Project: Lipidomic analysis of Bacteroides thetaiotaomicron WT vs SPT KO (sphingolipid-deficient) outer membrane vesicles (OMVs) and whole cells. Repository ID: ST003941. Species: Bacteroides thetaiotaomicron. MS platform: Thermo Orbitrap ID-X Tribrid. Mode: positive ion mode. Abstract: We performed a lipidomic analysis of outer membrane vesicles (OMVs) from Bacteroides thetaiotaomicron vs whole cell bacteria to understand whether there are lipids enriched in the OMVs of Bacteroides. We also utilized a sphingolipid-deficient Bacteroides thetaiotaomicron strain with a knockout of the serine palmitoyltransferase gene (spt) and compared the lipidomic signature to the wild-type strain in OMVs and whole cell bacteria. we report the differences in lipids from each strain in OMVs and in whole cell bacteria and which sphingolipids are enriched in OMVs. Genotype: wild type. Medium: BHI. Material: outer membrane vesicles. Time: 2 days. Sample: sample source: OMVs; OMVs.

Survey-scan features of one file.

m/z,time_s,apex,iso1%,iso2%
1368.383,694,7.2e4,113,-
879.733,695,5.7e4,-,-
631.803,695,5.5e4,-,-
919.658,695,5.1e4,-,-
468.867,695,3.0e5,-,-
619.543,695,5.6e4,-,-
920.661,695,5.2e4,-,-
897.676,696,5.9e4,-,-
694.785,696,7.9e4,-,-
855.685,696,6.9e4,64,-
1236.360,696,5.2e4,-,-
750.738,697,5.5e4,-,-
654.332,698,1.0e5,-,-
608.634,698,8.4e4,-,-
688.768,698,8.3e4,-,-
903.741,698,2.7e5,65,17
256.906,698,2.6e5,-,-
898.786,698,2.1e5,56,-
1246.018,698,7.8e4,83,-
1144.348,698,7.2e4,77,96
634.796,698,7.0e4,-,-
924.823,699,2.1e5,57,-
756.755,699,8.8e4,-,-
843.684,699,7.1e4,73,-
591.608,699,6.5e4,-,-
1100.339,699,5.9e4,57,77
613.589,699,1.3e5,43,-
658.814,699,9.5e4,-,-
634.650,700,6.5e4,55,-
831.684,700,5.2e4,-,-
369.352,700,2.1e5,25,-
867.733,701,8.3e4,-,-
639.605,701,6.2e4,-,-
912.713,701,6.1e4,-,-
919.658,702,6.1e4,-,-
865.726,702,3.0e5,63,-
860.770,702,2.5e5,59,24
920.312,702,1.0e5,85,105
1233.967,703,7.0e4,-,-
1270.911,703,5.6e4,-,-
653.929,704,1.7e5,31,-
232.928,704,8.2e4,-,-
1232.964,705,2.3e5,-,-
1252.939,705,1.5e5,87,-
1268.904,705,1.5e5,-,-
788.772,705,7.8e4,-,-
635.458,705,2.8e5,47,-
633.558,705,5.9e4,-,-
654.431,705,1.3e5,-,-
232.928,705,7.6e4,-,-
869.700,705,5.4e4,-,-
671.574,706,1.4e5,65,-
666.619,706,7.0e4,-,-
857.700,706,6.2e4,62,-
634.956,707,3.4e5,-,-
895.716,707,5.2e4,-,-
1269.908,707,1.1e5,-,-
232.928,707,6.4e4,-,-
627.605,707,6.5e4,51,-
622.650,708,5.7e4,-,-
858.741,708,5.6e4,-,-
604.842,709,8.9e4,-,-
1248.034,709,7.5e4,83,-
845.700,709,7.3e4,-,-
232.928,709,6.9e4,-,-
757.757,709,5.6e4,-,-
846.704,710,6.8e4,-,-
672.829,710,5.9e4,-,-
659.574,710,5.3e4,60,-
906.584,711,7.9e4,57,-
870.725,711,6.6e4,-,-
770.772,711,5.6e4,-,-
900.802,711,3.9e5,56,17
868.745,711,2.7e5,-,-
638.309,712,5.4e4,-,-
862.786,712,3.6e5,67,28
1350.372,712,1.4e5,-,-
1351.373,713,1.9e5,99,84
905.582,713,1.1e5,-,-
232.928,713,8.7e4,-,-
869.748,713,8.5e4,-,-
1443.403,713,7.6e4,120,-
652.515,713,5.0e4,-,-
808.754,714,6.6e4,-,-
864.758,714,6.0e4,-,-
1355.370,714,7.2e4,-,-
952.854,715,1.5e5,80,27
1216.913,716,5.7e4,-,-
631.803,716,5.4e4,-,-
871.716,716,7.7e4,-,-
440.872,716,5.6e4,-,-
641.621,716,5.5e4,-,-
1215.910,717,7.4e4,-,-
759.910,717,5.3e4,-,-
647.574,718,8.3e4,54,-
843.742,718,3.8e5,52,18
838.786,718,3.6e5,52,21
725.916,718,7.3e4,-,-
793.904,718,6.3e4,101,-
827.897,718,5.0e4,74,-
897.676,719,1.7e5,63,-
893.757,719,1.3e5,64,-
888.802,719,1.1e5,59,-
1284.926,719,1.0e5,-,-
919.658,719,8.5e4,70,-
1263.002,719,5.3e4,-,-
528.856,719,5.0e4,-,-
1266.955,719,3.0e5,-,-
916.719,719,5.6e4,-,-
1304.902,720,8.6e4,-,-
1218.368,720,6.1e4,83,-
947.593,720,5.1e4,73,-
660.937,720,3.7e5,74,-
1282.920,720,2.7e5,81,-
921.673,720,1.3e5,68,25
1220.366,720,6.9e4,70,-
760.412,720,5.5e4,-,-
814.898,720,5.3e4,-,-
587.549,720,5.3e4,-,-
1267.958,721,2.5e5,41,-
1264.448,721,6.3e4,-,-
897.732,721,5.2e4,-,-
1366.873,721,5.6e4,-,-
762.918,721,5.4e4,85,-
1305.905,721,9.4e4,-,-
1247.983,722,1.4e5,-,-
661.940,722,1.2e5,-,-
726.418,722,8.5e4,-,-
1263.947,722,5.1e4,111,-
369.352,723,1.6e5,27,-
673.590,723,2.8e5,51,14
668.635,723,9.1e4,59,-
232.928,724,1.0e5,-,-
869.757,724,2.7e5,63,-
864.802,724,2.7e5,63,23
1288.937,724,5.1e4,-,-
750.738,726,5.3e4,-,-
703.787,726,5.2e4,-,-
875.668,726,1.4e5,56,-
232.928,726,8.5e4,-,-
870.714,726,7.1e4,88,-
878.722,726,5.0e4,-,-
601.799,727,5.3e4,-,-
994.330,728,5.8e4,-,-
995.331,728,7.1e4,82,51
873.731,729,6.2e4,84,-
554.855,729,5.0e4,-,-
890.818,730,1.1e5,-,-
891.821,730,9.9e4,-,-
895.773,730,1.3e5,72,-
202.934,732,1.3e5,-,-
635.457,732,5.7e4,-,-
1230.928,733,6.4e4,-,-
1380.887,733,6.7e4,-,-
980.885,733,5.3e4,-,-
883.773,734,3.1e5,61,21
985.841,734,1.4e5,55,-
650.476,734,9.2e4,-,-
831.897,734,5.2e4,-,-
878.817,734,3.0e5,67,19
800.912,735,7.2e4,62,-
866.393,735,5.7e4,-,-
1246.949,735,5.7e4,117,-
686.439,735,5.2e4,-,-
1381.892,735,5.2e4,-,-
1281.974,735,2.9e5,-,-
232.928,735,1.0e5,-,-
732.924,735,8.7e4,109,-
1277.962,736,6.4e4,107,-
769.927,736,5.3e4,-,-
719.924,736,5.1e4,-,-
344.912,736,5.1e4,-,-
1229.926,736,1.1e5,-,-
787.912,736,8.5e4,-,-
1296.936,737,3.0e5,-,-
1318.917,737,1.1e5,-,-
819.400,737,6.3e4,-,-
865.891,737,5.2e4,-,-
282.204,738,2.0e5,-,-
807.920,738,5.5e4,72,-
1280.971,738,3.8e5,-,-
668.447,738,3.0e5,18,-
1277.019,738,5.9e4,-,-
1297.939,738,2.5e5,-,-
767.420,738,6.4e4,-,-
232.928,739,8.6e4,-,-
871.773,739,1.1e5,46,-
1278.464,739,9.0e4,-,-
911.795,739,5.4e4,-,-
766.918,740,6.2e4,-,-
866.818,740,1.1e5,60,-
1298.942,740,1.0e5,-,-
801.414,740,6.9e4,-,-
525.872,740,5.1e4,-,-
909.789,740,2.4e5,66,-
904.833,740,2.0e5,61,-
1319.921,740,7.8e4,-,-
1302.952,740,6.2e4,-,-
564.827,740,5.6e4,-,-
739.932,741,5.7e4,-,-
